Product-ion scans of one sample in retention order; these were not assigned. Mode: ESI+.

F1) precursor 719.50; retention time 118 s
mz:547.396; rel_int:39 | mz:599.585; rel_int:100 | mz:600.724; rel_int:24 | mz:602.800; rel_int:51 | mz:660.198; rel_int:29 | mz:661.256; rel_int:49 | mz:674.534; rel_int:18 | mz:682.535; rel_int:19 | mz:700.463; rel_int:49 | mz:701.504; rel_int:28

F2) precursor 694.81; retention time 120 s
mz:562.497; rel_int:37 | mz:571.558; rel_int:75 | mz:572.641; rel_int:33 | mz:573.598; rel_int:100 | mz:576.391; rel_int:56 | mz:577.766; rel_int:33 | mz:580.350; rel_int:26 | mz:658.415; rel_int:32 | mz:675.512; rel_int:60 | mz:676.475; rel_int:41

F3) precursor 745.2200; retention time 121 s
mz:626.074; rel_int:58 | mz:627.308; rel_int:21 | mz:628.302; rel_int:100 | mz:686.376; rel_int:31 | mz:687.292; rel_int:30 | mz:700.558; rel_int:30 | mz:708.147; rel_int:57 | mz:709.186; rel_int:25 | mz:726.306; rel_int:96 | mz:727.350; rel_int:34

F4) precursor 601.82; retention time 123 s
mz:483.140; rel_int:38 | mz:485.003; rel_int:55 | mz:486.017; rel_int:67 | mz:543.193; rel_int:96 | mz:544.159; rel_int:33 | mz:557.383; rel_int:36 | mz:565.177; rel_int:81 | mz:566.194; rel_int:50 | mz:583.354; rel_int:100 | mz:584.482; rel_int:33

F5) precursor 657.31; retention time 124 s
mz:440.354; rel_int:37 | mz:528.387; rel_int:33 | mz:540.452; rel_int:55 | mz:598.404; rel_int:67 | mz:599.429; rel_int:84 | mz:612.464; rel_int:76 | mz:618.304; rel_int:49 | mz:620.345; rel_int:100 | mz:638.502; rel_int:94 | mz:639.479; rel_int:56

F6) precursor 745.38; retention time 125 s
mz:626.383; rel_int:49 | mz:628.191; rel_int:45 | mz:686.369; rel_int:65 | mz:700.493; rel_int:37 | mz:708.206; rel_int:35 | mz:709.239; rel_int:41 | mz:721.985; rel_int:30 | mz:726.380; rel_int:100 | mz:727.433; rel_int:70 | mz:735.318; rel_int:45

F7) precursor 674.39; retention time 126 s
mz:558.218; rel_int:51 | mz:613.375; rel_int:46 | mz:614.260; rel_int:45 | mz:615.353; rel_int:80 | mz:616.452; rel_int:50 | mz:629.433; rel_int:56 | mz:637.291; rel_int:82 | mz:638.405; rel_int:65 | mz:655.394; rel_int:100 | mz:656.576; rel_int:60

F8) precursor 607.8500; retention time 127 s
mz:463.356; rel_int:47 | mz:489.074; rel_int:30 | mz:490.933; rel_int:54 | mz:548.562; rel_int:37 | mz:549.268; rel_int:76 | mz:563.614; rel_int:39 | mz:571.266; rel_int:94 | mz:572.298; rel_int:30 | mz:589.478; rel_int:100 | mz:590.360; rel_int:31

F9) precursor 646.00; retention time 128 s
mz:449.360; rel_int:35 | mz:527.279; rel_int:94 | mz:529.183; rel_int:59 | mz:587.306; rel_int:87 | mz:596.551; rel_int:86 | mz:609.121; rel_int:88 | mz:614.500; rel_int:79 | mz:627.345; rel_int:100 | mz:628.459; rel_int:48 | mz:636.282; rel_int:37

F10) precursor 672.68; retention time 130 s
mz:554.022; rel_int:84 | mz:556.039; rel_int:69 | mz:559.433; rel_int:34 | mz:591.575; rel_int:61 | mz:613.659; rel_int:78 | mz:614.434; rel_int:37 | mz:635.459; rel_int:40 | mz:636.299; rel_int:90 | mz:653.511; rel_int:100 | mz:654.492; rel_int:100

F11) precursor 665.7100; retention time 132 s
mz:543.519; rel_int:19 | mz:544.480; rel_int:100 | mz:545.512; rel_int:20 | mz:547.167; rel_int:5 | mz:548.907; rel_int:12 | mz:550.432; rel_int:7 | mz:584.558; rel_int:8 | mz:606.501; rel_int:5 | mz:646.464; rel_int:6 | mz:647.414; rel_int:8

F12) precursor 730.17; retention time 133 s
mz:613.114; rel_int:32 | mz:649.574; rel_int:100 | mz:658.567; rel_int:30 | mz:671.396; rel_int:37 | mz:672.410; rel_int:41 | mz:685.246; rel_int:41 | mz:692.998; rel_int:39 | mz:699.400; rel_int:30 | mz:711.511; rel_int:91 | mz:720.169; rel_int:38

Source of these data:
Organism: Penicillium citrinum
MS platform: LTQ FT
Treatment: monoculture
Data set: Interaction between Pseudoalteromonas sp OT59 and Penicillium citrinum
Accession: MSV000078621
